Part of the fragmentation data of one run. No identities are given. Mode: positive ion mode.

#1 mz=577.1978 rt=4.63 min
386.9691:100 375.0058:45 372.9890:41 517.2817:38 327.9643:38 460.9526:32 326.9662:29 402.9637:18 446.9366:17 312.9521:16 393.0163:16 454.8793:12 331.1224:11 560.1993:10 388.9688:10 506.9722:10 195.0365:10 473.0130:9 446.9738:8 400.9833:8 370.9387:8 533.0444:8

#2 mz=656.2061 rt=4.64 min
475.0026:100 446.9715:85 460.9516:75 656.2083:57 579.1198:37 467.3744:30 383.2421:25 519.0629:24 460.9861:19 386.9704:18 402.9640:18 404.9599:18 477.0165:17 595.9362:14 448.9774:13 388.9642:13 491.0345:12 462.9461:11 639.1831:11 537.0765:11 591.3694:10 535.0114:10

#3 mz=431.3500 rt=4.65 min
237.0832:100 195.0361:77 431.3523:44 326.9657:26 116.9687:24 167.0709:6 134.9775:5 415.0380:3 151.0756:3

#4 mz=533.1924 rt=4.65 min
326.9660:100 386.9699:31 328.9782:20 344.9776:14 472.9763:12 389.0371:11 400.9806:11 431.0876:10 473.1304:10 327.9647:10 415.0359:9 346.9908:8 312.9848:8 402.9904:7 473.1532:6 370.9394:6 371.0244:6 533.1904:6 431.0616:5 372.9500:5 269.9789:5 195.0343:5

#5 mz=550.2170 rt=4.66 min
326.9659:100 328.9813:18 431.0847:16 344.9760:15 550.2172:13 473.1329:13 346.9926:11 389.0384:9 371.0271:7 533.1899:4

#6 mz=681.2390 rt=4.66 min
681.2386:100 486.9542:33 59.0641:27 450.9757:21 621.0405:17 664.4515:15 626.9925:13 603.0302:12 388.9641:10 621.1520:10 195.0330:10 623.3847:10 387.9691:9 326.9655:9 386.9751:7 427.0107:6 608.3881:6 520.9495:5 663.4624:4 468.9465:3 645.2865:3 433.0345:3

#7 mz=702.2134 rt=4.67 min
371.1014:100 355.0704:96 702.2119:89 429.0887:75 445.1200:72 341.0182:45 281.0516:31 223.0637:27 667.1747:24 266.9991:19 297.0830:19 519.1385:7 207.0324:6 315.0930:6 685.1866:4 651.1442:4 463.1302:4 503.1070:3 147.0659:3

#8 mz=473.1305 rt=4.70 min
195.0354:100 279.0928:48 326.9669:36 237.0824:33 473.1237:19 116.9679:17 390.9707:9 413.0376:9 312.9852:5 350.9052:5 59.0638:5 456.2474:5 386.9702:4 232.9852:4 328.9917:4 413.1128:4 390.1959:3 384.9610:3 372.2286:3

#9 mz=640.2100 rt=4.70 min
386.9684:100 432.9904:65 400.9822:53 475.0008:42 640.2128:41 446.9703:27 435.0090:27 326.9649:23 372.9523:22 401.0172:17 461.0252:16 402.9694:13 563.1862:12 521.0757:12 417.0135:11 623.1865:11 461.0828:10 388.9698:10 460.9812:8 460.9518:8 252.9818:8 195.0334:7

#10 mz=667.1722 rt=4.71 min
429.0883:100 341.0183:45 355.0687:25 667.1716:21 387.9736:17 386.9725:15 493.0505:12 607.1049:12 446.9656:11 401.9885:11 460.9551:11 590.2013:9 221.0862:9 606.9787:8 501.1066:7 400.9792:7 281.0537:7 415.0073:6 530.1373:6 607.0093:5 474.9785:5 403.9608:5

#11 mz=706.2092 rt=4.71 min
706.2101:100 357.0683:25 373.0989:23 431.0866:15 447.1164:15 449.1164:14 671.1741:13 433.0840:12 375.0992:12 359.0669:11 374.0988:11 358.0681:9 343.0164:8 372.1008:8 432.0874:8 448.1170:8 356.0693:8 582.9523:7 371.0991:7 283.0485:7 299.0797:5 355.0678:5

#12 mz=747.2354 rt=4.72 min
747.2372:100 521.9518:20 581.9568:15 59.0650:13 523.9525:8 595.9396:7 520.9567:7 463.9498:6 507.9772:4 624.0014:3 568.0154:3 609.9974:3 610.0924:3 670.1209:3 628.0616:3 580.9637:3 535.9753:3 567.9840:3 460.9543:3 579.9367:3 643.0204:2 388.9749:2

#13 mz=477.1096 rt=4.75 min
59.0636:100 386.9704:31 372.9894:19 326.9648:14 312.9510:10 400.9847:7 370.9369:7 417.0509:6 460.9546:4 298.9326:4 477.1085:3 415.0006:3 195.0358:3

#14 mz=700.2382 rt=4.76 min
460.9515:100 700.2296:47 446.9717:47 520.9549:37 448.9728:24 563.1079:18 507.0316:16 462.9540:15 506.9736:10 567.0855:9 549.0840:8 640.1614:8 268.9790:7 464.9820:7 521.0572:7 447.9728:6 623.1565:6 446.9371:6 477.0009:6 595.9435:6 252.9830:5 534.9720:4

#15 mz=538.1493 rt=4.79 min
503.1063:100 521.1177:88 415.0376:77 431.0677:67 223.0634:57 538.1464:50 281.0510:50 386.9683:45 326.9666:37 207.0313:22 400.9831:21 403.0009:16 372.9876:16 147.0653:14 461.0761:11 521.9197:10 341.0177:9 489.0550:8 461.9601:6 299.0607:6 221.0845:6 405.0161:5

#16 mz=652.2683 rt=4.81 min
386.9689:100 451.0576:28 372.9898:26 652.2679:24 391.0002:11 635.2434:10 388.9850:8 402.9634:8 507.1227:5 404.9752:4 326.9674:4 579.1746:3

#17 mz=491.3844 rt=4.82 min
491.3864:100 59.0644:89 386.9677:14 326.9671:6 195.0361:5 328.9693:4 431.0620:3 415.0314:3 400.9810:3 402.9591:3

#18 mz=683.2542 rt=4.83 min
683.2509:100 488.9531:40 59.0647:19 195.0365:18 452.9749:15 461.9519:15 494.3923:13 387.9717:13 520.9542:11 623.2515:11 623.3118:11 629.0027:11 450.9815:10 545.2832:9 622.9490:8 665.1230:7 470.9469:6 647.0090:6 476.0115:6 386.9751:5 460.9422:5 627.0003:5

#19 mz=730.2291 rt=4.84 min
520.9538:100 730.2226:98 506.9764:54 460.9514:41 446.9387:25 551.0405:19 522.9564:14 534.9753:14 448.9742:12 508.9930:11 432.9205:11 536.9520:9 580.9619:9 475.0049:9 462.9502:8 611.0861:8 252.9842:7 548.9843:7 593.1398:7 268.9766:7 549.0256:6 670.0931:6

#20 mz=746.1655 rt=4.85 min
520.9537:100 506.9752:36 580.9559:27 746.1639:15 462.9521:13 567.0345:11 609.0792:10 522.9556:9 669.1405:9 566.9769:8 460.9513:8 355.0694:7 326.9658:6 429.0882:5 312.9870:5 594.9348:4 565.0135:4 536.9506:4 371.1030:3 623.0101:3 268.9775:3 461.9512:3

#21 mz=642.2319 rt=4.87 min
386.9687:100 461.0225:40 642.2297:33 446.9725:28 400.9843:24 565.1420:16 505.0880:15 372.9894:14 475.0017:14 521.0291:12 432.9928:10 326.9658:9 595.9376:8 581.9571:8 463.0390:7 520.9561:7 460.9513:7 433.0467:6 388.9696:5 563.0514:5 460.9845:4 312.9886:4

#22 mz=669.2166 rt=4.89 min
387.9690:100 386.9703:76 403.9650:71 532.1002:64 520.9556:64 592.1552:62 441.9863:46 618.0006:45 608.9896:44 440.9768:39 402.9673:36 476.0052:32 447.9706:32 59.0640:30 636.0125:29 460.9522:27 609.0298:26 416.0036:26 635.0046:24 534.9702:24 550.1180:24 389.9661:24

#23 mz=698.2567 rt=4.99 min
446.9730:100 432.9934:40 698.2563:39 493.0515:30 638.1583:27 475.0034:17 386.9703:14 460.9521:14 681.2271:7 252.9833:7 451.0045:7 491.0355:6 448.9881:6 594.1699:5 402.9637:5 268.9781:4 477.0203:4 579.1259:4 521.1403:4 621.1731:4 506.9765:3 372.9537:3

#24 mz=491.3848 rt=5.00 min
59.0637:100 491.3851:97 415.0341:15 326.9661:11 195.0365:6 431.0677:6 328.9676:5 386.9646:4 402.9769:4 371.2246:4 370.9389:4

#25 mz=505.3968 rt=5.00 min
505.3944:100 59.0640:60 326.9676:47 328.9637:44 195.0366:40 386.9693:35 487.1682:32 503.0658:30 489.0193:29 446.2715:24 447.3814:20 388.9700:16 503.0927:11 281.0465:11 487.3690:11 470.3578:10 459.0852:10 445.0996:10 429.3785:10 401.0147:10 384.9537:9 328.9850:9

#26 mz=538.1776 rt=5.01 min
355.0707:100 538.1823:54 429.0892:40 281.0511:35 341.0184:25 266.9987:25 357.0834:15 371.1009:12 221.0852:11 223.0644:11 521.9258:9 431.1015:7 207.0304:6 297.0848:6 209.0497:6 386.9672:4 73.0498:4 456.3169:3 147.0660:3 460.9507:3

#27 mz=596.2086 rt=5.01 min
386.9694:100 519.1253:53 596.2122:42 417.0166:18 281.0505:17 402.9643:13 503.1061:10 431.0344:9 388.9829:7 415.0352:7 355.0736:6 579.1797:6 402.9983:6 477.0739:5 461.9521:5 371.1027:5 400.9835:4 326.9668:4 435.0250:4 536.0078:4 489.0620:3

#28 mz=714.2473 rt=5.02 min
460.9508:100 714.2445:68 520.9503:63 506.9743:50 654.1224:43 446.9719:42 475.0032:24 577.1046:17 446.9328:17 462.9469:12 567.0787:11 462.9686:11 474.9772:10 535.0590:10 563.1069:10 386.9596:9 448.9596:9 672.1312:9 404.9633:8 652.0463:8 534.9891:7 549.0794:7

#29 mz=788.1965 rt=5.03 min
788.1949:100 520.9536:36 603.5289:31 59.0636:24 506.9691:23 460.9557:20 522.9495:15 603.5626:14 184.0742:13 504.9533:12 580.9361:10 446.9348:10 195.0349:10 536.9438:9 446.9640:9 594.9641:9 268.9787:8 523.0226:8 521.9368:8 609.0255:7 464.9797:7 313.0420:7

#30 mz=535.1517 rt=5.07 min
386.9696:100 460.9528:22 475.0037:13 372.9906:13 433.0511:11 400.9859:10 417.0350:10 326.9652:10 535.1532:9 402.9632:8 475.0814:8 401.0188:6 370.9353:6 388.9811:6 195.0359:6 414.9510:5 328.9623:5 327.9677:4 430.9728:4

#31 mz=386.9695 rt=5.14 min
386.9692:100 370.9374:26 326.9659:22 195.0357:11 384.9555:4 369.0380:4 327.0792:4 312.9505:3 116.9680:3 193.0199:3 344.9767:2 173.1280:2 193.0561:2 327.0031:2 296.9195:1 368.9607:1 324.9856:1

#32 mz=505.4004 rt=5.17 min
505.4012:100 59.0641:96 328.9653:31 326.9674:15 445.1061:11 327.9620:7 195.0379:7 447.3880:6 386.9670:6 445.8201:6 384.9467:3 362.2264:3 330.9695:3

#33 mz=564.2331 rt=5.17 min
326.9660:100 431.0859:20 328.9809:18 564.2320:18 346.9924:14 344.9762:13 389.0394:13 371.0283:13 491.1436:5 487.1476:5 547.2117:4

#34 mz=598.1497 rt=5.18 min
598.1483:100 281.0518:50 355.0692:33 341.0177:29 581.1193:29 475.0031:25 223.0646:21 297.0825:19 563.0742:18 400.9849:17 341.0552:14 207.0318:14 388.9647:13 266.9984:10 579.1047:9 537.9452:8 489.0514:8 521.1326:8 147.0656:7 595.9396:7 386.9685:5 299.0612:5

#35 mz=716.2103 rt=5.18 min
460.9502:100 716.2068:77 535.0038:50 520.9526:40 462.9492:23 534.9711:21 506.9756:20 579.0698:20 446.9692:18 639.1233:15 537.0166:11 446.9367:11 448.9676:10 522.9517:8 548.9830:8 595.0085:8 386.9701:8 461.9534:6 637.0502:6 597.0796:5 569.0476:5 508.9796:4

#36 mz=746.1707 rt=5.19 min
746.1710:100 580.9562:70 520.9541:56 326.9659:38 312.9855:26 566.9732:22 594.9384:18 522.9454:17 508.9763:16 566.9908:13 252.9844:13 534.9749:12 564.9896:11 460.9526:11 462.9529:10 608.9941:10 328.9823:9 448.9357:9 475.0117:9 729.1425:9 386.9716:9 268.9766:9

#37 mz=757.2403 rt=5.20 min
757.2415:100 447.9712:90 461.9513:46 446.9725:36 492.0288:22 521.9594:22 460.9499:21 252.9813:17 59.0636:17 520.9562:15 268.9780:10 507.9819:9 508.9761:9 449.9862:9 269.9770:8 491.0277:8 697.1122:8 552.0925:7 253.9828:7 510.0451:6 740.2537:5 448.9897:5

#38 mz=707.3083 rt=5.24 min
707.3072:100 281.0521:25 267.0017:19 59.0636:15 207.0335:13 647.1746:12 628.0021:11 355.0738:10 647.2019:10 341.0196:10 631.0010:9 523.9621:9 386.9640:9 223.0653:8 184.0744:8 647.2913:8 522.9504:7 520.9606:7 597.9639:7 455.3464:7 387.9695:6 225.0469:6

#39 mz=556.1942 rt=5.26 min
556.1945:100 375.0982:80 373.1002:74 359.0669:62 357.0687:62 449.1174:42 374.1004:38 358.0691:34 283.0497:33 225.0613:25 268.9973:23 433.0860:19 285.0483:15 343.0172:15 447.1184:14 345.0145:14 223.0812:13 372.1037:12 284.0501:12 299.0803:12 224.0651:11 209.0304:11

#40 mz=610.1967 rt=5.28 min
610.2000:100 503.1085:49 281.0521:40 386.9689:35 533.1385:14 446.9763:13 415.0027:12 400.9861:11 355.0688:10 326.9666:9 431.0331:9 388.9708:8 402.9649:8 223.0634:8 460.9577:7 415.0381:7 521.1157:6 461.9528:6 299.0637:5 575.5096:5 207.0327:5 447.9738:5

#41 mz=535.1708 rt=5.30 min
460.9538:100 386.9720:43 371.0994:40 387.9716:39 326.9709:37 414.9468:33 445.1104:29 195.0386:27 475.0034:23 402.9806:22 398.0552:20 400.9884:17 401.0172:17 271.9818:16 327.9828:16 355.0673:14 221.0820:13 429.0822:13 288.9982:13 475.0316:11 458.1295:11 456.7326:11

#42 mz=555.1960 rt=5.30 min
555.1957:100 374.0999:85 358.0692:69 373.1010:55 357.0687:42 372.1017:39 448.1205:33 356.0707:31 282.0520:17 432.0884:16 284.0513:15 268.9968:15 283.0485:15 344.0173:14 267.9999:14 447.1194:13 223.0635:13 225.0615:13 269.9977:12 224.0652:11 371.1024:11 343.0174:10

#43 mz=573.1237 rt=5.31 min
573.1276:100 195.0365:7 509.9922:4 253.9768:4 268.9865:3 452.9059:3 513.1414:3 402.9589:3 463.9493:3 373.9490:3 59.0632:2 512.9415:2 490.2880:2 461.9508:2 433.9914:2 386.9701:2 326.9671:1 449.9344:1 555.2704:1 281.0442:1 256.9562:1 408.8588:1

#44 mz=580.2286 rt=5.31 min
580.2289:100 386.9689:17 326.9673:15 415.0363:11 372.9929:9 388.9658:8 446.9786:8 342.9767:7 503.0762:7 535.9982:7 429.0541:6 507.1230:6 400.9890:6 503.1700:6 461.9514:6 563.2109:5 330.9693:5 372.9562:5 520.0145:5 419.0661:5 387.9742:5 476.0043:5

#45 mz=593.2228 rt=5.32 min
593.2178:100 59.0638:62 386.9730:20 195.0359:15 327.9662:13 326.9685:11 400.9825:10 387.9717:8 460.9565:7 402.9626:7 446.9763:5 434.1018:5 549.0073:4 448.9770:4 520.9550:3 531.0228:3 503.0917:3 373.9988:3 460.9919:2 388.9706:2 312.9871:2 533.2274:2

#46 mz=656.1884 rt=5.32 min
656.1926:100 386.9680:52 400.9865:22 521.9525:16 461.0243:15 355.0741:15 595.9360:15 309.0499:15 371.1020:12 446.9735:11 520.9531:11 281.0502:11 372.9856:10 325.0815:10 519.1036:9 326.9652:9 535.9687:9 591.3661:9 595.9598:9 460.9517:9 475.0043:9 383.2344:9

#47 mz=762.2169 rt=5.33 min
762.2169:100 355.0700:29 429.0880:23 503.1078:22 522.9497:16 281.0504:15 371.1021:15 341.0187:11 520.9501:8 580.9561:8 594.9327:7 727.1716:6 445.1166:6 184.0746:5 266.9998:5 725.1617:5 415.0376:5 582.9604:5 460.9550:4 683.0226:4 521.9530:3 685.1416:3

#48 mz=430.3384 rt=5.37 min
184.0730:100 430.3371:62 421.3321:30 264.2688:24 324.2898:23 318.2796:10 421.8332:6 125.0003:5 395.3282:5 165.0905:5 253.2524:4 86.0983:3

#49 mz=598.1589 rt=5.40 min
598.1584:100 446.9713:75 432.9898:56 581.1211:56 386.9695:45 489.0523:39 400.9852:36 475.0035:36 281.0503:33 521.0823:25 537.9521:21 563.0807:20 341.0187:18 491.0723:17 595.9373:17 372.9568:14 223.0632:14 460.9538:14 477.0061:13 463.0058:12 579.1085:12 147.0650:10

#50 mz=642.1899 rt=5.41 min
642.1890:100 446.9713:81 565.1066:69 476.9830:37 463.0045:34 460.9516:27 520.9519:25 386.9692:23 195.0354:23 595.9399:15 357.0673:13 491.0365:12 581.9610:12 355.0697:11 549.0532:10 400.9820:8 461.9522:8 475.0031:8 579.1152:8 269.0130:7 523.0597:7 448.9858:6

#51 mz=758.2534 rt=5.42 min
758.2506:100 460.9496:48 492.9965:45 506.9757:34 184.0731:32 446.9356:20 520.9550:18 553.0547:15 535.0023:12 446.9712:11 386.9692:11 522.9599:7 462.9581:7 432.9203:6 312.9890:5 326.9662:4 534.9692:4 281.0533:4 621.0643:3 639.1260:3 341.0188:3 59.0649:3

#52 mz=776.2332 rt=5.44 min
776.2319:100 371.1015:67 355.0704:60 445.1198:38 429.0885:34 281.0515:26 741.1951:25 503.1073:24 341.0184:23 297.0825:11 223.0633:10 266.9991:9 519.1388:9 415.0369:5 389.1118:4 207.0319:3 147.0656:2

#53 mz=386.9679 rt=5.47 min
386.9684:100 370.9374:26 326.9665:17 195.0365:12 384.9558:5 193.0209:5 312.9501:4 369.0439:4 116.9687:4 327.0776:3 327.0004:3 327.0377:3 173.1301:2 341.0207:2 344.9792:2 370.1948:2 73.0494:1 330.9597:1 268.9735:1 252.9888:1 283.0168:1 266.9933:1

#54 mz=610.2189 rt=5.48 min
386.9694:100 402.9637:22 610.2205:21 491.0883:15 431.0314:11 388.9857:7 449.0423:6 533.1351:5 404.9794:4 593.1915:4

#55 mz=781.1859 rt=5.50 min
781.1965:100 587.0521:19 746.1920:7 357.0699:5 373.0995:4 374.1009:4 358.0702:3 432.0858:3 450.1119:2 506.1062:2 643.9741:2 372.1054:2 587.1698:2 583.9245:2 460.9556:2 718.9171:2 448.1252:2 284.0507:2 597.9447:2 283.0525:2 658.9944:2 281.0553:1

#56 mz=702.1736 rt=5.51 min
702.1808:100 446.9713:51 460.9511:45 371.1016:37 355.0699:36 386.9695:34 506.9730:30 326.9657:28 549.0212:25 625.1407:25 623.0763:25 581.0331:23 520.9517:23 521.0311:22 625.0955:20 281.0490:19 445.1194:19 475.0034:17 460.9875:16 401.0199:16 432.9893:16 492.9948:15

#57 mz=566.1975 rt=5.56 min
386.9690:100 372.0570:39 372.9905:22 371.0532:20 566.1921:15 433.0476:12 195.0358:10 196.0388:5 388.9874:5 493.1059:5 329.0076:4 330.0104:4 370.9395:4 402.9639:3

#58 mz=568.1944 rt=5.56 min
388.9681:100 374.9873:24 568.1943:22 387.9676:21 386.9695:17 521.9593:14 435.0476:12 461.9511:12 510.3011:10 507.9741:10 390.9866:6 404.9620:6 491.0701:5 549.9994:5 393.0009:5 495.1043:5 373.9807:4 372.9359:4 400.9875:4 446.9949:4 196.0378:3 449.0532:3

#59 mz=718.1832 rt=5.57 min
184.0732:100 718.1773:33 700.5869:28 520.9540:22 185.0761:15 522.9575:14 460.9524:12 655.9330:8 641.0916:7 506.9773:7 595.0121:6 462.9496:6 446.9417:5 581.0303:5 446.9744:5 534.9717:4 654.9379:4 386.9696:4 524.9728:3

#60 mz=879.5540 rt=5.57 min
879.5578:100 613.5138:11 619.5283:7 267.0473:6 578.5169:3 580.5298:2 606.5553:2 597.4892:1 577.5156:1 623.4932:1 579.5245:1 184.0732:1 327.2907:1 653.5036:1 876.8160:1 729.9254:1 613.5732:1 606.5769:1

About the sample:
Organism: Homo sapiens
Study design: Lipidomics of subcutaneous white adipose tissue biopsies from patients carrying different hormone-sensitive lipase (HSL) variants. The design compares wild type, heterozygous and knockout HSL carriers.
Run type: standard
Study: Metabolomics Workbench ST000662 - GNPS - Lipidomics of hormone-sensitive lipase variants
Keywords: Metabolomics Workbench, ST000662, MS analysis
Repository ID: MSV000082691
